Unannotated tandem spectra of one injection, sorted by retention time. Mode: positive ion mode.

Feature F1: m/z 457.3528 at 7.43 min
141.0875   8, 152.0215   5
188.1243   7, 215.0485   4
247.1723   6, 253.0319   7
261.1314   6, 304.8267   8
313.1435   6, 313.2667   6
315.1528   6, 339.2454   6
353.2822   6, 360.2809   5
384.1016   7, 395.3344   5
396.7236   6, 419.2583   4
440.3680   6, 441.3327   4
447.5254   6, 452.3432   4
455.1520   6, 455.1902   10
455.2284   5, 455.3339   15
455.4321   3, 457.3496   100

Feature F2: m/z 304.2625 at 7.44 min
112.8935   100, 181.1200   76
193.0859   85, 198.8995   74
207.0569   24

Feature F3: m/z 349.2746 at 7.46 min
109.1448   13, 120.9463   38
151.0912   100, 152.1025   70
170.1513   26, 205.2038   64
253.0384   37, 259.2645   30
283.2729   15, 303.1174   16
303.2248   44, 319.3011   35
347.3267   47, 347.6974   10

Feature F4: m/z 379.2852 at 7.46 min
90.9773   63, 100.0783   35
107.9636   35, 145.9481   13
156.9805   28, 174.9899   12
179.0783   10, 227.1339   29
232.0762   31, 232.2217   13
244.2979   5, 250.0819   34
250.1027   38, 251.0555   12
266.2149   17, 293.1895   34
304.9762   26, 314.8424   9
336.3323   38, 343.3093   22
343.3351   20, 348.7292   42
349.1155   28, 363.2924   31
375.7941   11, 377.1718   30
377.3224   12, 379.2804   100

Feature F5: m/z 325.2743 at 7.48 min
93.0880   13, 101.0658   12
108.8832   10, 170.1230   10
174.1020   9, 221.8538   9
231.2078   5, 263.2414   12
264.2394   8, 268.0616   8
272.9223   9, 278.1616   7
281.8323   2, 282.9152   7
286.2905   12, 298.2242   10
299.2314   9, 303.1905   10
306.2387   10, 325.2723   100

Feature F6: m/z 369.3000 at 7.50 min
111.1531   3, 121.0976   3
129.9855   5, 148.1190   11
191.1102   9, 215.1047   7
229.0449   4, 239.1225   8
243.0816   6, 279.2577   8
299.1974   6, 317.1909   7
317.2654   6, 319.2238   6
320.9033   9, 325.2108   8
327.2297   8, 335.3237   8
336.1509   4, 344.4093   8
351.3311   3, 351.4057   11
364.6556   4, 367.2695   7
367.3379   5, 369.2965   100

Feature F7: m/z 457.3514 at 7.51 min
117.0566   20, 133.0876   15
135.0820   16, 176.9560   11
252.8715   12, 284.2586   5
321.8232   11, 348.1695   12
362.6644   5, 385.7067   5
387.2707   15, 394.2885   14
402.1588   15, 414.2045   11
414.2779   5, 433.2865   12
452.9922   10, 454.9203   9
455.3380   14, 457.3480   100

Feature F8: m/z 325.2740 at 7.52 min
91.9002   2, 96.0900   12
111.1529   11, 117.1490   6
153.0264   18, 157.1303   12
190.9834   16, 232.8407   14
296.9204   15, 299.1797   18
325.2716   100

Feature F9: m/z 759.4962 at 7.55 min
193.1161   16, 221.1339   18
226.9477   22, 253.1297   15
288.9171   17, 298.1615   20
310.0432   18, 315.1808   15
325.2596   17, 364.2894   17
377.1750   18, 377.3296   17
406.3233   29, 420.7701   15
457.3224   15, 464.8258   15
509.5245   16, 563.0407   17
586.3593   24, 687.6673   16
725.5922   19, 751.3500   17
751.5518   18, 755.4662   16
755.9637   18, 756.3411   19
757.5285   17, 759.4876   100

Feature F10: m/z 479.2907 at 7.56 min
89.0612   31, 118.0912   17
133.0801   21, 185.1165   13
201.0875   21, 207.9878   27
267.2018   15, 274.9162   30
282.0218   13, 284.2641   22
291.1696   22, 301.6712   27
325.2058   25, 352.1725   23
354.2695   22, 368.0419   13
399.2785   13, 402.8033   16
406.3357   16, 413.3212   22
443.1935   28, 453.0283   10
473.6880   16, 476.2584   19
476.3148   20, 477.1790   20
479.2906   100

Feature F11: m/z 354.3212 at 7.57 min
77.0041   30, 97.0435   25
100.0683   34, 103.0567   24
107.9677   27, 111.1129   29
125.1288   24, 129.0705   23
173.1242   22, 177.1671   41
209.1945   29, 221.2199   23
226.9629   27, 227.2177   25
241.1404   30, 265.2485   27
305.9737   24, 313.2937   36
314.2919   34, 321.3227   24
330.0914   27, 331.3064   54
332.3112   25, 336.3022   23
351.9490   32, 352.1916   24
352.2849   24, 354.3181   100

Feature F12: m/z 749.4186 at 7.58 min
131.0666   42, 226.9509   34
242.9257   42, 287.1521   31
299.1757   34, 350.3613   30
360.3187   43, 369.2949   47
370.2989   31, 406.3354   57
406.8253   32, 450.3193   36
470.8402   35, 481.2590   29
527.3029   40, 585.1469   37
587.8489   32, 591.7468   41
611.1837   35, 646.4658   39
660.4673   31, 669.5298   31
710.4365   50, 713.7908   36
717.9681   40, 733.3820   35
740.0650   33, 749.4086   100

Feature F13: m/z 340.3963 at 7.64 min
95.0886   15, 168.9991   18
211.0574   3, 224.2123   12
255.2615   34, 268.2571   14
282.0829   21, 299.0629   16
308.1980   22, 310.8713   13
321.3271   13, 338.3640   13
338.6640   16, 340.3940   100

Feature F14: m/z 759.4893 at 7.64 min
137.1074   19, 146.0949   19
252.8997   19, 264.1943   17
348.3176   12, 350.0830   13
359.4065   14, 376.8867   12
383.8376   11, 399.2163   12
404.3110   12, 406.3772   14
408.3400   11, 424.9022   15
427.2381   12, 447.3415   12
469.5217   23, 554.1210   13
612.1640   12, 629.4233   14
703.8220   12, 722.4266   16
724.9734   13, 725.1072   24
756.9107   19, 757.0331   11
757.4162   14, 759.4891   100

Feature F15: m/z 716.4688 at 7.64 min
133.0852   65, 173.1482   52
226.9485   49, 272.2591   48
298.1728   100, 301.2096   64
301.7103   53, 303.2980   49
321.1488   53, 324.2751   52
337.1067   53, 349.3243   52
365.9020   84, 380.2456   45
381.3012   65, 385.2299   75
409.2569   65, 413.1892   59
485.7953   60, 518.3001   55
626.1045   60, 647.4791   56
673.3967   55, 676.4555   47
692.6281   55, 695.4313   64
714.3665   51, 716.4608   89

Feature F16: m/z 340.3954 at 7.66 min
105.0329   28, 114.0867   27
125.1269   37, 140.1845   15
163.0793   23, 175.0955   27
189.0944   21, 250.2215   17
279.8892   16, 295.8181   30
299.2315   14, 301.1405   14
321.3128   19, 331.6586   22
338.1116   20, 338.2615   16
338.3468   20, 338.3893   29
340.3928   100

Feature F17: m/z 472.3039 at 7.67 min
127.1080   40, 135.1188   32
158.9606   33, 200.0967   25
216.1236   45, 217.1511   30
249.2440   11, 255.0645   23
285.2215   23, 325.9210   24
334.3044   31, 345.1623   26
393.1634   42, 406.3285   42
407.1353   16, 415.2415   25
423.2721   46, 433.3605   41
437.7811   33, 437.8643   13
467.7693   24, 469.2588   34
469.2933   13, 469.3450   26
470.2969   33, 470.7939   33
472.3049   100

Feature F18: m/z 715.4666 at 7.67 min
135.0587   89, 177.1251   87
214.1545   59, 226.9455   69
248.8862   81, 299.2831   70
330.1717   91, 337.1322   69
345.1807   63, 347.1642   81
350.3323   70, 362.1491   72
381.2468   100, 406.3326   70
407.3319   78, 430.8469   72
442.8685   93, 453.3431   83
471.3162   65, 513.9308   87
527.2128   63, 561.3638   70
680.9114   63, 681.4460   83
689.4023   76, 699.7650   65
712.4487   61, 713.4578   85

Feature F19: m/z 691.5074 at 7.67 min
156.9459   32, 175.1297   27
226.9519   33, 254.1378   35
258.8840   25, 275.0557   26
284.2684   30, 299.0629   25
301.2130   25, 313.2006   25
317.1410   32, 347.2568   37
378.3244   25, 476.8765   21
488.8775   22, 565.8399   23
628.3609   32, 651.4274   28
654.3037   29, 676.4141   24
688.3322   27, 688.4418   31
688.4835   36, 688.8489   30
689.1517   23, 689.3344   23
689.9141   29, 691.5028   100

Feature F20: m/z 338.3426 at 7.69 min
97.9943   70, 139.0704   84
219.2044   68, 226.2178   60
231.9401   89, 242.9198   48
256.2504   68, 269.1012   57
272.9451   35, 285.2318   90
294.2361   100, 294.3487   75
303.2392   70, 313.1898   52
313.2355   59, 321.3161   30
331.1261   51, 332.7350   17
336.2607   71

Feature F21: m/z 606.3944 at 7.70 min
220.1300   17, 235.1772   26
236.1328   21, 263.1444   26
276.1615   32, 283.2630   17
295.1956   14, 307.1930   17
325.2138   15, 341.2490   32
399.3033   18, 406.3246   12
470.1420   13, 472.8976   20
493.9030   18, 526.4636   15
535.3953   15, 540.8625   15
568.5488   28, 576.8685   36
595.3818   20, 603.4390   100
603.9268   22, 604.0464   23
604.3105   24, 604.4483   61
604.5226   27, 606.3869   65

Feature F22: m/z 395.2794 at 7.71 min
142.9413   16, 159.9702   13
174.9875   15, 189.0042   12
211.0198   17, 214.0236   14
229.1771   17, 252.1664   15
269.1080   15, 287.9183   13
292.7882   19, 313.2041   12
327.2365   16, 331.1771   15
333.3123   18, 336.1432   11
336.2235   19, 343.2729   12
349.6700   13, 350.3408   17
350.9878   12, 353.2894   12
359.7610   12, 367.2014   17
370.6691   15, 372.2061   13
393.3054   13, 395.2776   100

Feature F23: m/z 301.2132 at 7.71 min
85.1002   78, 96.0900   100
98.1066   86, 111.1068   98
178.9881   80, 184.8871   69
190.1132   82, 201.0092   69
258.1613   73, 258.2418   82
258.2763   76, 299.1592   55

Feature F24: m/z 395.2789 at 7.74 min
135.0589   17, 167.0400   13
173.1640   16, 177.0036   13
184.8847   11, 195.0621   18
202.0824   9, 229.0599   11
246.8824   9, 273.1067   8
331.2209   11, 331.3186   15
333.3054   5, 350.3364   4
354.2112   15, 392.4464   11
393.2308   17, 395.2735   100

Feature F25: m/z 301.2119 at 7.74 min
80.9506   24, 95.0848   26
126.1480   18, 191.1844   41
226.2212   15, 239.2486   38
244.1339   31, 258.2436   25
258.2894   29, 258.8811   9
259.2588   26, 276.9525   8
287.1261   26, 301.2119   100

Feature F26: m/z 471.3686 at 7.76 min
85.0965   7, 137.0049   5
155.1050   10, 162.0092   6
177.1356   11, 226.9484   9
273.2082   6, 292.8835   6
296.2149   8, 299.2726   10
299.3621   2, 311.1869   4
318.0731   9, 335.0174   1
338.8835   8, 406.3265   9
408.3158   6, 424.3200   8
425.3818   6, 434.2675   6
441.2166   8, 468.3759   6
468.7633   4, 469.2069   6
469.3621   5, 471.3632   100

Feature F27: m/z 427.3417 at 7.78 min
103.9532   4, 158.9704   10
191.1178   6, 221.2259   13
226.9541   7, 256.2056   9
276.2538   7, 289.2355   7
289.9530   10, 324.3282   8
337.9245   10, 361.1801   4
379.2372   7, 381.9999   8
382.3109   6, 383.3304   6
386.2213   11, 411.2865   9
425.2815   6, 425.3730   9
427.3400   100

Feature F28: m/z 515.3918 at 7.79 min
133.0842   17, 140.0642   16
175.1030   18, 203.1350   12
235.1129   16, 239.2356   12
243.9436   20, 257.2462   17
267.1242   19, 276.1580   19
277.1371   12, 285.1841   14
315.2731   14, 356.2906   14
395.2239   14, 435.1585   9
443.2822   12, 456.3539   13
463.2671   21, 468.3063   15
482.3113   11, 486.3382   14
489.1405   12, 493.2619   13
505.3230   16, 512.3801   15
513.3394   16, 515.3958   100

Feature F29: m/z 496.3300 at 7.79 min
89.0605   14, 158.9603   11
226.9602   17, 276.1745   16
281.2546   8, 301.2124   14
301.2366   7, 310.8357   8
317.1936   15, 327.2791   7
329.3260   8, 341.0430   10
356.2944   14, 358.3057   8
359.2136   11, 385.2448   9
425.3115   7, 430.9328   12
457.3274   10, 481.8354   12
491.7039   8, 493.2840   14
493.4165   7, 494.0838   7
494.2607   8, 494.3020   22
494.3508   10, 496.3249   100

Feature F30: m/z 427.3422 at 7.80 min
95.0828   3, 109.0972   3
158.9632   5, 182.9238   3
183.0987   3, 203.1496   3
226.9520   6, 240.2309   3
255.9358   2, 273.0310   4
274.6964   3, 283.7424   2
294.2264   4, 301.1890   2
313.9439   4, 320.3084   2
335.9539   3, 339.3564   3
357.7609   3, 407.2038   3
411.3047   3, 422.4340   3
422.6997   3, 424.7753   4
425.2836   8, 425.3209   5
425.4766   3, 427.3401   100

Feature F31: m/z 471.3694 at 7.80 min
132.9889   13, 135.0519   19
144.0755   14, 177.1147   14
219.0693   12, 256.9231   13
257.2101   16, 278.8987   10
287.1698   10, 327.1252   12
337.9619   13, 350.3586   16
360.3235   10, 406.3359   41
407.3322   7, 421.7189   9
423.2969   11, 427.2137   8
432.2354   12, 451.3511   9
457.2520   11, 459.3426   20
463.3282   19, 467.9073   11
468.4065   7, 468.7681   12
469.3152   7, 471.3702   100

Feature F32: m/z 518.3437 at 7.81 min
85.1040   14, 123.1173   15
171.1546   16, 178.9484   12
191.9716   11, 212.9166   13
235.1507   11, 243.1559   12
283.2702   10, 293.2447   15
311.9244   16, 367.6811   15
370.4588   10, 377.3697   12
406.3306   16, 406.3694   7
419.2271   10, 448.2424   9
481.3216   11, 502.5026   12
508.3555   13, 515.3876   40
516.2830   14, 516.3146   13
516.3857   7, 516.3918   22
516.8220   12, 518.3441   100

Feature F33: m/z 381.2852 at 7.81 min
83.0832   5, 84.0906   5
94.9142   6, 95.0867   5
105.0738   6, 109.1014   6
128.1057   6, 139.1504   5
142.1215   5, 156.1373   5
167.1376   6, 170.1520   5
181.1554   5, 193.2026   5
265.2623   4, 293.8751   5
313.2150   5, 315.8498   4
319.2983   9, 321.3124   9
332.3293   5, 338.3441   100
339.3417   7, 348.2881   6
354.8627   6, 361.2491   5
379.3062   5, 379.3300   9

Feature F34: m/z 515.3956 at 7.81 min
132.9086   24, 133.0886   29
189.1657   18, 210.1138   24
213.1779   16, 226.9516   23
232.1272   22, 233.1354   20
239.2301   16, 242.8520   17
243.9411   19, 257.2515   15
258.2509   20, 277.1345   22
289.1516   13, 344.9741   19
349.2725   11, 350.3624   18
360.3122   15, 365.2254   13
378.9051   17, 406.3213   17
420.3966   17, 467.4127   16
482.2383   19, 512.2823   14
512.3588   14, 515.3929   100

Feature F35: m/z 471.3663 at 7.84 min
140.1467   13, 210.1884   14
215.1275   18, 216.1293   21
258.1131   12, 297.7742   19
298.8219   17, 305.1536   14
311.2568   11, 318.2041   15
322.2329   11, 336.9237   18
351.1992   26, 360.3290   37
361.2447   12, 401.2052   16
406.3337   57, 406.3687   18
406.7456   7, 407.3154   10
409.7958   9, 421.4282   18
442.2655   9, 462.3603   17
463.3188   16, 464.3210   16
469.5599   12, 471.3600   100

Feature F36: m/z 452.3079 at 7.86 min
87.0430   14, 212.9769   14
247.1692   10, 249.8530   5
265.1481   8, 333.1881   10
337.2592   15, 338.8755   6
382.2990   14, 382.3340   8
404.3140   9, 415.2445   8
419.2258   12, 441.3081   11
447.2394   6, 449.3241   11
450.3075   25, 452.3032   100

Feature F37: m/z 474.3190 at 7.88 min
218.9308   12, 226.9574   11
257.1300   10, 264.2362   9
323.2264   5, 333.1888   11
344.1283   9, 360.3224   52
362.9556   9, 398.3304   6
406.1966   10, 406.3357   71
406.9545   12, 407.3363   20
408.3295   11, 409.3412   11
417.3921   11, 423.2841   13
428.8509   9, 463.8201   11
470.2156   7, 470.9490   5
471.2426   11, 471.3639   22
471.7781   12, 472.3711   44
472.7549   6, 474.3190   100

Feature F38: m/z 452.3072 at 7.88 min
179.1025   28, 190.9862   34
329.6838   34, 340.1111   19
360.3194   11, 370.8068   18
382.1792   16, 382.3153   20
385.1672   24, 387.8848   10
388.1512   15, 388.2805   24
449.2067   18, 449.3374   17
450.3159   27, 450.3667   23
450.4891   20, 450.7128   30
450.7846   31, 452.3013   100

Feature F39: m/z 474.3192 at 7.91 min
85.1020   16, 118.0311   4
133.0828   4, 210.1135   16
217.1041   14, 232.0826   13
249.1371   8, 296.8827   10
327.2219   5, 344.8739   6
360.3229   27, 361.3204   9
362.3343   9, 369.1847   9
375.9449   18, 406.3296   100
406.3662   9, 407.3366   20
409.7155   10, 416.3889   8
441.1706   14, 450.2737   12
471.3659   20, 471.8428   7
472.3272   6, 472.3658   18
474.3162   57

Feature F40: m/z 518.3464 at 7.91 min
132.9910   24, 158.9605   24
211.9655   17, 232.1371   17
253.1336   20, 254.1377   18
337.2708   9, 381.3048   11
451.2407   13, 451.3590   8
469.3404   9, 470.3513   10
474.2825   12, 474.7461   8
474.8024   8, 475.0972   8
475.2966   23, 475.4223   13
478.3975   10, 481.2991   11
496.1555   11, 497.5165   16
514.8552   17, 515.3947   14
515.8756   20, 516.3464   43
516.3981   25, 518.3414   100

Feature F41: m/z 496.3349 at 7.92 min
158.9654   41, 188.0317   67
226.9481   98, 269.2609   91
311.8675   70, 326.1324   39
333.1775   91, 362.9210   65
381.3103   59, 381.8406   17
399.2593   41, 427.2538   63
466.3029   100, 485.8363   78
486.8559   65, 494.3625   72

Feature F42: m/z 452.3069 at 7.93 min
127.1527   16, 155.1023   22
200.7609   6, 302.8266   10
315.2308   14, 358.3020   10
381.3122   8, 383.2994   31
409.1597   15, 433.3308   16
450.3164   26, 452.3080   100

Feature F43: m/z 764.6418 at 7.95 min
151.1110   22, 158.9606   19
189.1218   18, 221.0607   23
226.9485   21, 303.3015   39
321.3199   19, 338.3416   40
339.3451   41, 340.3607   23
360.3253   33, 378.3089   18
383.3138   39, 406.3290   100
407.3340   45, 408.3298   20
415.1199   20, 423.3130   19
469.3278   17, 488.8599   18
497.3261   20, 661.4230   23
739.4717   21, 744.4829   32
750.9656   19, 751.6088   33
762.4108   21, 762.6689   24

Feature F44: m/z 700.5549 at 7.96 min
133.0897   49, 158.9613   39
165.1302   36, 175.1376   36
177.1278   44, 226.9784   53
236.9252   39, 250.1712   39
255.9674   43, 269.2874   45
294.1784   37, 298.8703   44
314.1340   57, 319.1446   42
341.3007   41, 354.1996   43
360.3262   36, 372.2062   44
406.3313   71, 467.3091   40
566.9014   40, 639.5378   38
649.7128   39, 657.4107   54
671.4111   40, 686.5957   37
698.8499   38, 700.5570   100

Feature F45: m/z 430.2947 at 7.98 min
158.9669   53, 184.8817   35
195.9852   7, 208.8700   42
221.0222   52, 226.9580   100
250.1680   15, 283.9800   7
300.8817   35, 321.2807   44
338.3420   90, 342.2677   52
387.1802   36, 389.1394   43
394.9913   31, 395.3709   66
419.2960   57, 428.3034   25
428.3405   30, 430.2921   67

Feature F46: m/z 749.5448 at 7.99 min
90.9719   3, 158.9601   3
162.9391   3, 177.1246   4
216.9278   3, 226.9542   9
227.0048   3, 233.0708   3
360.3352   5, 362.9243   3
365.1679   4, 392.2833   4
406.3279   5, 515.8067   4
536.1446   3, 544.9580   5
681.2105   3, 688.9879   4
691.6947   3, 698.0962   3
702.3644   3, 713.4026   4
725.6890   4, 737.5779   6
740.7032   4, 746.3379   6
747.0988   4, 749.5371   100

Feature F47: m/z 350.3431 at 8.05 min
83.8882   22, 95.0828   6
153.1620   20, 226.9547   17
251.9898   15, 307.2527   25
321.3181   29, 328.9768   15
350.3448   100

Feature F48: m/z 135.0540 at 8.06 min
112.9531   40, 117.9599   37
121.0844   38, 135.0519   100

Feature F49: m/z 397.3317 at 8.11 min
80.0477   3, 165.1712   2
194.9981   3, 242.9697   4
287.0787   2, 303.2184   4
318.3252   4, 337.2820   2
343.7634   1, 352.3605   4
378.4135   3, 380.3892   4
391.1824   3, 392.7456   2
393.0649   3, 394.7939   2
394.8729   1, 395.2762   4
395.3908   2, 397.3297   100

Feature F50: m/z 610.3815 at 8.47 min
90.9816   5, 158.9649   6
177.1119   4, 223.9116   4
226.9581   5, 298.9082   5
333.1961   7, 360.3202   4
404.9110   4, 406.3278   7
430.9170   4, 510.3391   5
532.8493   5, 561.7549   5
576.3858   100, 576.6445   4
576.8123   4, 576.8857   65
577.2214   5, 577.3879   30
577.8863   11, 578.3782   5
580.7448   4, 584.3524   5
584.8884   4, 606.8938   7
607.3736   4, 607.4069   4

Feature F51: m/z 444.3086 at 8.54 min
145.0989   12, 156.0700   9
158.9630   12, 175.1085   10
177.1118   4, 226.9533   11
241.0389   8, 243.9377   3
264.7375   5, 264.9236   3
282.2431   10, 408.3961   5
441.3043   8, 441.3408   10
444.3045   100

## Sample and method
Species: Homo sapiens
Instrument: maXis
Method: C18 reverse phase, ESI positive, maXis
Material: hand skin swab
Clinical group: healthy
Extract: ethanol-water (1:1)
Title: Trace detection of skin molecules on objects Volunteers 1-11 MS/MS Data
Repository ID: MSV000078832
